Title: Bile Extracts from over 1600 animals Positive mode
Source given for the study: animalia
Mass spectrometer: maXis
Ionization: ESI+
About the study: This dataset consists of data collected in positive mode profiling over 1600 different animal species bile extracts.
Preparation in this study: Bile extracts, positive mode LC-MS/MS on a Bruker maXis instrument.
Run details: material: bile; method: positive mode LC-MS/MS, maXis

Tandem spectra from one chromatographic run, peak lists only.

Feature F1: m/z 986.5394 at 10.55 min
```text
mz:146.982 int:22
mz:226.942 int:17
mz:421.228 int:19
mz:450.210 int:25
mz:510.279 int:19
mz:512.260 int:12
mz:599.509 int:20
mz:600.520 int:13
mz:723.482 int:39
mz:724.503 int:15
mz:782.402 int:11
mz:782.569 int:100
mz:783.575 int:44
mz:784.566 int:12
```

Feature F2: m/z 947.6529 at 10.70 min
```text
mz:146.981 int:12
mz:345.201 int:9
mz:810.581 int:9
mz:911.623 int:13
mz:917.636 int:76
mz:918.523 int:10
mz:918.647 int:46
mz:919.644 int:23
mz:929.647 int:53
mz:930.638 int:37
mz:931.645 int:11
mz:944.719 int:10
mz:945.739 int:15
mz:947.655 int:100
```

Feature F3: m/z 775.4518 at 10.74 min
```text
mz:146.979 int:7
mz:184.071 int:9
mz:221.054 int:3
mz:269.154 int:3
mz:277.121 int:3
mz:321.143 int:19
mz:322.150 int:3
mz:377.121 int:3
mz:377.202 int:30
mz:378.205 int:8
mz:379.202 int:2
mz:421.230 int:100
mz:422.232 int:26
mz:423.229 int:3
```

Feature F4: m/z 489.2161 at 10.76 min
```text
mz:141.085 int:3
mz:146.940 int:2
mz:146.980 int:25
mz:199.063 int:2
mz:203.041 int:6
mz:221.052 int:25
mz:321.083 int:5
mz:321.137 int:47
mz:322.112 int:2
mz:322.146 int:9
mz:421.230 int:100
mz:422.224 int:20
mz:423.243 int:2
mz:487.359 int:4
```

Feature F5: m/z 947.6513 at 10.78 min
```text
mz:146.979 int:12
mz:809.590 int:10
mz:917.633 int:59
mz:918.638 int:35
mz:919.634 int:8
mz:919.665 int:9
mz:929.646 int:28
mz:930.573 int:13
mz:930.649 int:24
mz:931.656 int:10
mz:943.723 int:9
mz:944.740 int:15
mz:945.752 int:18
mz:947.642 int:100
```

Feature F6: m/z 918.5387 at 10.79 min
```text
mz:146.982 int:58
mz:421.236 int:8
mz:510.274 int:13
mz:577.511 int:16
mz:599.498 int:38
mz:600.503 int:15
mz:601.496 int:11
mz:723.495 int:46
mz:724.449 int:9
mz:724.507 int:13
mz:782.565 int:100
mz:783.565 int:51
mz:784.575 int:11
mz:916.695 int:8
```

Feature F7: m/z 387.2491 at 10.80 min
```text
mz:140.014 int:6
mz:157.095 int:6
mz:159.105 int:7
mz:233.032 int:6
mz:269.063 int:8
mz:269.103 int:9
mz:269.147 int:100
mz:270.150 int:25
mz:271.145 int:6
mz:286.237 int:8
mz:385.290 int:7
```

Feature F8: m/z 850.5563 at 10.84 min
```text
mz:146.980 int:100
mz:450.220 int:13
mz:452.215 int:6
mz:577.520 int:29
mz:578.523 int:9
mz:599.498 int:45
mz:600.500 int:19
mz:723.486 int:60
mz:724.501 int:39
mz:725.507 int:8
mz:782.445 int:7
mz:782.571 int:93
mz:783.574 int:42
mz:784.561 int:17
```

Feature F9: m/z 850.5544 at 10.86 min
```text
mz:146.977 int:98
mz:164.994 int:13
mz:450.218 int:14
mz:577.505 int:19
mz:578.514 int:9
mz:599.504 int:44
mz:600.503 int:14
mz:723.498 int:64
mz:724.489 int:19
mz:725.506 int:11
mz:780.553 int:11
mz:782.565 int:100
mz:783.581 int:31
mz:784.576 int:15
```

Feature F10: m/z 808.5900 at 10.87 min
```text
mz:146.980 int:100
mz:164.987 int:12
mz:184.070 int:51
mz:421.235 int:13
mz:422.243 int:7
mz:603.529 int:17
mz:625.512 int:27
mz:626.528 int:15
mz:627.505 int:9
mz:627.526 int:10
mz:749.504 int:20
mz:750.497 int:8
mz:751.486 int:8
mz:808.582 int:20
```

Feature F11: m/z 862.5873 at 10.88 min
```text
mz:246.184 int:3
mz:421.229 int:1
mz:422.229 int:1
mz:450.043 int:1
mz:450.094 int:2
mz:450.216 int:100
mz:451.104 int:2
mz:451.218 int:27
mz:452.213 int:35
mz:453.211 int:6
```

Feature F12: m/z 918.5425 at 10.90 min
```text
mz:146.980 int:78
mz:317.205 int:14
mz:318.216 int:9
mz:510.279 int:12
mz:577.533 int:13
mz:599.502 int:43
mz:600.504 int:14
mz:637.474 int:13
mz:723.484 int:44
mz:724.508 int:20
mz:782.460 int:15
mz:782.565 int:100
mz:783.573 int:50
mz:784.567 int:12
```

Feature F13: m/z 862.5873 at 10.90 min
```text
mz:146.979 int:3
mz:246.184 int:3
mz:450.216 int:100
mz:451.128 int:2
mz:451.219 int:29
mz:452.215 int:32
mz:453.220 int:6
mz:454.225 int:2
```

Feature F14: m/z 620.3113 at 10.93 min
```text
mz:177.046 int:45
mz:199.070 int:66
mz:205.041 int:100
mz:206.043 int:27
mz:207.037 int:45
mz:222.069 int:63
mz:224.058 int:24
mz:299.160 int:27
mz:413.983 int:24
mz:421.225 int:63
mz:475.971 int:38
mz:477.988 int:50
mz:540.003 int:87
mz:558.022 int:36
```

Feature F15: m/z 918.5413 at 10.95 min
```text
mz:146.979 int:67
mz:226.948 int:12
mz:317.202 int:25
mz:510.280 int:17
mz:577.521 int:32
mz:599.504 int:43
mz:723.405 int:13
mz:723.487 int:69
mz:724.494 int:18
mz:780.538 int:12
mz:782.441 int:12
mz:782.569 int:100
mz:783.571 int:65
mz:784.576 int:24
```

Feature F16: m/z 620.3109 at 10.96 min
```text
mz:142.065 int:23
mz:177.038 int:22
mz:199.071 int:97
mz:205.036 int:100
mz:207.045 int:27
mz:222.064 int:51
mz:224.059 int:22
mz:299.160 int:41
mz:311.290 int:29
mz:413.967 int:22
mz:421.228 int:49
mz:477.978 int:48
mz:539.971 int:54
mz:540.008 int:81
```

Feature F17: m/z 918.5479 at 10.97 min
```text
mz:146.979 int:61
mz:164.996 int:9
mz:226.946 int:11
mz:317.179 int:10
mz:317.196 int:12
mz:510.275 int:22
mz:577.515 int:24
mz:599.496 int:26
mz:600.506 int:15
mz:723.491 int:36
mz:724.480 int:15
mz:782.563 int:100
mz:783.570 int:39
mz:784.569 int:14
```

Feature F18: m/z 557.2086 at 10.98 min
```text
mz:146.979 int:18
mz:157.978 int:4
mz:203.042 int:16
mz:221.012 int:3
mz:221.050 int:10
mz:321.063 int:4
mz:321.140 int:41
mz:339.169 int:3
mz:421.127 int:3
mz:421.167 int:21
mz:421.229 int:100
mz:422.242 int:23
mz:423.244 int:8
mz:554.415 int:5
```

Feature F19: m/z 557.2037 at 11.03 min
```text
mz:146.981 int:13
mz:203.046 int:9
mz:216.928 int:3
mz:221.051 int:15
mz:321.142 int:43
mz:322.134 int:4
mz:322.156 int:8
mz:421.136 int:4
mz:421.228 int:100
mz:422.234 int:23
mz:422.295 int:3
mz:423.233 int:3
mz:492.246 int:3
mz:555.490 int:4
```

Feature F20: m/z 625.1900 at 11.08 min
```text
mz:158.963 int:11
mz:179.047 int:8
mz:207.034 int:10
mz:221.058 int:10
mz:224.068 int:10
mz:226.951 int:7
mz:321.135 int:17
mz:421.229 int:100
mz:422.237 int:26
mz:540.008 int:9
mz:621.930 int:9
mz:622.032 int:48
mz:623.026 int:20
mz:623.340 int:11
```

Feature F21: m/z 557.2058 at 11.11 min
```text
mz:146.981 int:9
mz:158.943 int:5
mz:161.085 int:3
mz:203.041 int:5
mz:216.917 int:6
mz:221.054 int:11
mz:226.954 int:5
mz:321.141 int:41
mz:322.147 int:5
mz:341.267 int:3
mz:421.227 int:100
mz:422.238 int:16
mz:423.234 int:5
mz:555.394 int:4
```

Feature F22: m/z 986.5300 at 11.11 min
```text
mz:146.980 int:18
mz:226.947 int:15
mz:421.223 int:7
mz:450.216 int:62
mz:451.204 int:18
mz:452.231 int:28
mz:599.500 int:26
mz:600.497 int:8
mz:723.493 int:35
mz:724.498 int:13
mz:782.561 int:100
mz:783.573 int:53
mz:784.557 int:14
mz:850.553 int:10
```

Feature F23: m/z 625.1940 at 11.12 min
```text
mz:146.986 int:16
mz:158.959 int:15
mz:207.038 int:10
mz:224.066 int:8
mz:226.954 int:8
mz:229.144 int:7
mz:283.250 int:7
mz:321.136 int:18
mz:421.232 int:100
mz:422.229 int:21
mz:477.977 int:11
mz:622.026 int:49
mz:623.037 int:19
mz:623.329 int:11
```

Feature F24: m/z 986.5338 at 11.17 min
```text
mz:146.983 int:11
mz:226.949 int:11
mz:421.239 int:17
mz:450.218 int:100
mz:451.221 int:39
mz:452.150 int:9
mz:452.215 int:31
mz:453.218 int:12
mz:599.502 int:19
mz:723.498 int:22
mz:724.490 int:10
mz:782.564 int:88
mz:783.563 int:46
mz:784.585 int:9
```

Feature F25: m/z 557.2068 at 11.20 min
```text
mz:146.982 int:25
mz:148.983 int:4
mz:203.042 int:5
mz:221.051 int:23
mz:226.950 int:3
mz:321.141 int:52
mz:322.145 int:6
mz:323.153 int:5
mz:421.094 int:3
mz:421.131 int:6
mz:421.235 int:100
mz:422.236 int:25
mz:423.221 int:6
mz:554.472 int:7
```

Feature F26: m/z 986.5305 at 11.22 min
```text
mz:146.980 int:22
mz:450.219 int:100
mz:451.223 int:36
mz:452.217 int:44
mz:453.209 int:16
mz:599.498 int:12
mz:723.488 int:33
mz:724.492 int:10
mz:780.699 int:7
mz:782.480 int:11
mz:782.568 int:85
mz:783.570 int:43
mz:784.585 int:15
mz:849.661 int:8
```

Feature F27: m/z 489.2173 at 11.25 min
```text
mz:146.980 int:20
mz:200.949 int:1
mz:203.043 int:10
mz:221.053 int:22
mz:222.039 int:2
mz:222.064 int:2
mz:226.943 int:2
mz:241.180 int:2
mz:272.190 int:1
mz:321.069 int:2
mz:321.142 int:50
mz:322.146 int:6
mz:421.229 int:100
mz:422.236 int:21
```

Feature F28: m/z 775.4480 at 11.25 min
```text
mz:146.977 int:4
mz:184.070 int:8
mz:203.045 int:4
mz:221.054 int:5
mz:277.111 int:2
mz:321.140 int:19
mz:322.145 int:2
mz:377.198 int:35
mz:378.167 int:2
mz:378.211 int:8
mz:421.230 int:100
mz:422.236 int:22
mz:423.232 int:4
mz:773.643 int:2
```

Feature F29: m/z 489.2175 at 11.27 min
```text
mz:141.088 int:2
mz:146.978 int:26
mz:203.039 int:6
mz:217.072 int:2
mz:221.053 int:22
mz:247.074 int:2
mz:321.042 int:2
mz:321.143 int:59
mz:322.144 int:11
mz:323.140 int:2
mz:421.101 int:2
mz:421.226 int:100
mz:422.232 int:16
mz:423.244 int:4
```

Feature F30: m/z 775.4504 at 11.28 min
```text
mz:146.981 int:5
mz:184.074 int:3
mz:185.077 int:2
mz:221.056 int:5
mz:277.117 int:4
mz:321.139 int:17
mz:322.147 int:2
mz:377.203 int:37
mz:378.208 int:7
mz:421.138 int:5
mz:421.229 int:100
mz:422.129 int:2
mz:422.234 int:22
mz:423.240 int:5
```

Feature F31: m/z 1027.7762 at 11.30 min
```text
mz:226.948 int:11
mz:421.223 int:9
mz:756.573 int:9
mz:907.517 int:9
mz:907.668 int:67
mz:908.656 int:52
mz:909.651 int:25
mz:967.579 int:9
mz:967.715 int:100
mz:968.502 int:10
mz:968.716 int:73
mz:969.713 int:20
mz:1024.830 int:8
mz:1027.773 int:77
```

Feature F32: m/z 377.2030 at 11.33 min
```text
mz:120.959 int:4
mz:141.085 int:8
mz:146.979 int:22
mz:147.979 int:3
mz:177.023 int:3
mz:203.039 int:6
mz:221.051 int:49
mz:277.116 int:52
mz:278.120 int:6
mz:321.144 int:36
mz:322.138 int:8
mz:375.210 int:3
mz:375.380 int:4
mz:377.203 int:100
```

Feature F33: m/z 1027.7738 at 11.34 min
```text
mz:158.966 int:4
mz:421.227 int:4
mz:450.203 int:7
mz:907.654 int:57
mz:908.525 int:4
mz:908.659 int:37
mz:909.564 int:4
mz:909.672 int:12
mz:967.712 int:100
mz:968.536 int:5
mz:968.709 int:79
mz:969.706 int:26
mz:970.717 int:5
mz:1027.776 int:97
```

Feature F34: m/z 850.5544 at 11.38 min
```text
mz:146.979 int:80
mz:436.199 int:16
mz:438.199 int:12
mz:577.525 int:19
mz:599.442 int:13
mz:599.500 int:49
mz:600.503 int:13
mz:723.490 int:49
mz:724.448 int:13
mz:724.493 int:15
mz:782.461 int:14
mz:782.563 int:100
mz:783.576 int:48
mz:784.570 int:15
```

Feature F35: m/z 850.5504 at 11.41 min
```text
mz:146.980 int:78
mz:436.198 int:23
mz:438.191 int:15
mz:577.515 int:28
mz:578.529 int:11
mz:599.494 int:38
mz:600.514 int:8
mz:723.487 int:70
mz:724.498 int:25
mz:725.454 int:9
mz:782.399 int:9
mz:782.565 int:100
mz:783.571 int:29
mz:784.575 int:12
```

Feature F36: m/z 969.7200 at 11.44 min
```text
mz:263.234 int:7
mz:421.236 int:10
mz:450.207 int:14
mz:599.507 int:15
mz:621.476 int:12
mz:622.498 int:12
mz:774.505 int:8
mz:832.583 int:8
mz:901.583 int:8
mz:901.731 int:100
mz:902.562 int:11
mz:902.652 int:23
mz:902.730 int:67
mz:903.710 int:27
```

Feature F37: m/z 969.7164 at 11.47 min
```text
mz:175.143 int:6
mz:226.951 int:6
mz:450.229 int:11
mz:599.449 int:8
mz:599.498 int:6
mz:621.486 int:19
mz:622.482 int:11
mz:832.601 int:6
mz:833.601 int:6
mz:897.707 int:6
mz:901.587 int:8
mz:901.727 int:100
mz:902.733 int:64
mz:903.730 int:26
```

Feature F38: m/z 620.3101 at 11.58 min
```text
mz:199.071 int:43
mz:205.041 int:100
mz:206.037 int:16
mz:207.041 int:22
mz:222.067 int:18
mz:264.262 int:55
mz:265.271 int:24
mz:282.274 int:19
mz:299.161 int:21
mz:321.144 int:20
mz:421.220 int:24
mz:475.980 int:19
mz:539.987 int:28
mz:540.007 int:27
```

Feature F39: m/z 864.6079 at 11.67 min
```text
mz:246.156 int:1
mz:246.187 int:3
mz:421.205 int:2
mz:450.058 int:2
mz:450.117 int:4
mz:450.219 int:100
mz:451.137 int:2
mz:451.219 int:26
mz:452.133 int:2
mz:452.214 int:31
mz:453.221 int:5
mz:454.223 int:1
mz:727.603 int:2
mz:728.526 int:1
```

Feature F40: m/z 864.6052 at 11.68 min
```text
mz:246.191 int:3
mz:450.068 int:2
mz:450.118 int:5
mz:450.217 int:100
mz:451.094 int:2
mz:451.220 int:29
mz:452.148 int:4
mz:452.217 int:40
mz:453.219 int:6
mz:454.198 int:1
mz:727.606 int:2
mz:728.588 int:1
mz:861.722 int:1
mz:864.597 int:2
```

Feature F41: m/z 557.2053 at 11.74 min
```text
mz:146.980 int:21
mz:159.096 int:3
mz:203.042 int:8
mz:204.042 int:5
mz:221.052 int:13
mz:321.145 int:48
mz:322.142 int:5
mz:421.074 int:4
mz:421.144 int:7
mz:421.229 int:100
mz:422.235 int:13
mz:554.405 int:4
mz:555.411 int:4
mz:555.485 int:4
```

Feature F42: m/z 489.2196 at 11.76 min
```text
mz:146.980 int:32
mz:164.994 int:3
mz:203.044 int:9
mz:213.153 int:3
mz:221.052 int:23
mz:277.106 int:3
mz:321.076 int:6
mz:321.142 int:51
mz:322.149 int:9
mz:421.106 int:3
mz:421.229 int:100
mz:422.231 int:26
mz:487.316 int:3
mz:487.351 int:3
```

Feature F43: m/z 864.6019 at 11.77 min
```text
mz:246.185 int:2
mz:450.216 int:100
mz:451.220 int:31
mz:452.216 int:34
mz:453.222 int:7
```

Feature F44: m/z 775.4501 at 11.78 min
```text
mz:146.977 int:6
mz:184.070 int:6
mz:203.041 int:2
mz:221.057 int:3
mz:277.120 int:2
mz:321.141 int:25
mz:322.153 int:3
mz:377.202 int:30
mz:378.210 int:4
mz:421.102 int:3
mz:421.231 int:100
mz:422.181 int:5
mz:422.231 int:14
mz:423.233 int:4
```

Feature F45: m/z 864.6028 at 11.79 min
```text
mz:246.188 int:3
mz:450.216 int:100
mz:451.219 int:31
mz:452.214 int:31
mz:453.219 int:7
mz:454.226 int:1
```

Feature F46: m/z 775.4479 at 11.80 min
```text
mz:146.980 int:5
mz:184.071 int:6
mz:203.042 int:3
mz:221.057 int:4
mz:277.108 int:2
mz:321.140 int:20
mz:322.143 int:2
mz:377.201 int:38
mz:378.205 int:8
mz:421.106 int:2
mz:421.146 int:5
mz:421.229 int:100
mz:422.233 int:20
mz:423.231 int:2
```

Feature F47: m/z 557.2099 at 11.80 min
```text
mz:134.995 int:4
mz:141.092 int:5
mz:146.979 int:15
mz:190.063 int:3
mz:203.038 int:13
mz:221.054 int:16
mz:321.041 int:3
mz:321.143 int:55
mz:322.127 int:4
mz:377.218 int:4
mz:421.227 int:100
mz:422.187 int:7
mz:422.234 int:13
mz:423.239 int:5
```

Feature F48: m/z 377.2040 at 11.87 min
```text
mz:141.083 int:10
mz:146.980 int:37
mz:164.986 int:4
mz:175.035 int:5
mz:176.064 int:5
mz:177.036 int:4
mz:203.040 int:6
mz:221.051 int:31
mz:277.117 int:85
mz:278.118 int:6
mz:321.145 int:41
mz:322.143 int:6
mz:375.383 int:5
mz:377.204 int:100
```

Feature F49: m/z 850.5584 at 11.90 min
```text
mz:146.981 int:74
mz:164.989 int:9
mz:577.516 int:28
mz:578.519 int:12
mz:599.495 int:43
mz:600.503 int:16
mz:601.506 int:9
mz:723.440 int:22
mz:723.495 int:58
mz:724.510 int:22
mz:780.548 int:12
mz:782.568 int:100
mz:783.565 int:40
mz:784.569 int:16
```

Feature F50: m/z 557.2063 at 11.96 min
```text
mz:135.002 int:2
mz:146.978 int:18
mz:158.164 int:2
mz:176.071 int:2
mz:182.095 int:2
mz:203.043 int:5
mz:221.053 int:17
mz:321.144 int:30
mz:322.152 int:2
mz:421.075 int:2
mz:421.120 int:3
mz:421.229 int:100
mz:422.233 int:23
mz:423.230 int:5
```

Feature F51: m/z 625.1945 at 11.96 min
```text
mz:146.972 int:7
mz:158.968 int:8
mz:199.072 int:8
mz:207.038 int:9
mz:221.055 int:7
mz:321.146 int:23
mz:421.165 int:9
mz:421.231 int:100
mz:422.240 int:14
mz:477.990 int:9
mz:540.015 int:10
mz:622.033 int:25
mz:623.013 int:7
mz:623.044 int:12
```

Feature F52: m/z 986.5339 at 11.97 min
```text
mz:146.976 int:20
mz:226.950 int:14
mz:577.514 int:8
mz:599.502 int:16
mz:600.478 int:10
mz:723.485 int:24
mz:724.480 int:18
mz:780.540 int:11
mz:782.567 int:100
mz:783.448 int:8
mz:783.500 int:12
mz:783.573 int:57
mz:784.484 int:9
mz:784.585 int:12
```

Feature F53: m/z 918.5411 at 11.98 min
```text
mz:146.979 int:79
mz:577.513 int:18
mz:578.522 int:6
mz:599.440 int:10
mz:599.503 int:35
mz:600.501 int:12
mz:723.494 int:48
mz:724.499 int:24
mz:725.506 int:6
mz:780.543 int:7
mz:782.562 int:100
mz:783.492 int:15
mz:783.570 int:37
mz:784.547 int:13
```

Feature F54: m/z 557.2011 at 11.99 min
```text
mz:135.005 int:3
mz:146.979 int:17
mz:158.961 int:3
mz:164.997 int:3
mz:203.043 int:14
mz:221.021 int:3
mz:221.050 int:10
mz:321.039 int:3
mz:321.139 int:36
mz:322.143 int:8
mz:421.143 int:6
mz:421.229 int:100
mz:422.233 int:21
mz:423.239 int:4
```

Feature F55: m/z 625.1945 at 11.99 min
```text
mz:158.964 int:17
mz:207.040 int:8
mz:221.045 int:8
mz:226.944 int:9
mz:229.134 int:9
mz:289.942 int:5
mz:321.134 int:24
mz:393.974 int:6
mz:421.152 int:9
mz:421.229 int:100
mz:422.214 int:13
mz:622.033 int:38
mz:623.006 int:11
mz:623.030 int:12
```

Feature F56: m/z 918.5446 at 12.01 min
```text
mz:146.981 int:58
mz:226.949 int:7
mz:421.236 int:7
mz:577.474 int:9
mz:577.511 int:17
mz:578.525 int:11
mz:599.500 int:34
mz:600.504 int:15
mz:601.506 int:7
mz:723.488 int:36
mz:724.507 int:24
mz:782.568 int:100
mz:783.568 int:40
mz:784.581 int:14
```

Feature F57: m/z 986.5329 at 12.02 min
```text
mz:146.980 int:35
mz:226.949 int:21
mz:421.245 int:9
mz:577.516 int:9
mz:599.462 int:9
mz:599.505 int:13
mz:600.512 int:9
mz:723.423 int:9
mz:723.488 int:33
mz:724.507 int:18
mz:782.556 int:100
mz:783.535 int:22
mz:783.580 int:44
mz:784.571 int:18
```

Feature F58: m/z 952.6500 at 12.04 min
```text
mz:226.956 int:2
mz:246.184 int:3
mz:270.968 int:2
mz:421.197 int:1
mz:421.228 int:3
mz:450.082 int:2
mz:450.216 int:100
mz:451.219 int:27
mz:452.217 int:30
mz:453.215 int:10
mz:454.229 int:2
mz:782.585 int:2
mz:949.720 int:2
mz:950.747 int:2
```

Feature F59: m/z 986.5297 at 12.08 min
```text
mz:146.980 int:40
mz:226.953 int:8
mz:421.230 int:10
mz:450.219 int:12
mz:452.218 int:10
mz:599.498 int:16
mz:600.482 int:12
mz:723.488 int:22
mz:724.502 int:11
mz:782.476 int:23
mz:782.568 int:100
mz:783.567 int:34
mz:784.565 int:13
mz:850.550 int:8
```

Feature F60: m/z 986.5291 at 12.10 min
```text
mz:146.982 int:31
mz:226.948 int:9
mz:421.224 int:8
mz:578.519 int:7
mz:599.498 int:19
mz:600.499 int:8
mz:601.507 int:6
mz:723.493 int:36
mz:724.491 int:18
mz:780.545 int:7
mz:782.444 int:13
mz:782.564 int:100
mz:783.572 int:47
mz:784.581 int:15
```
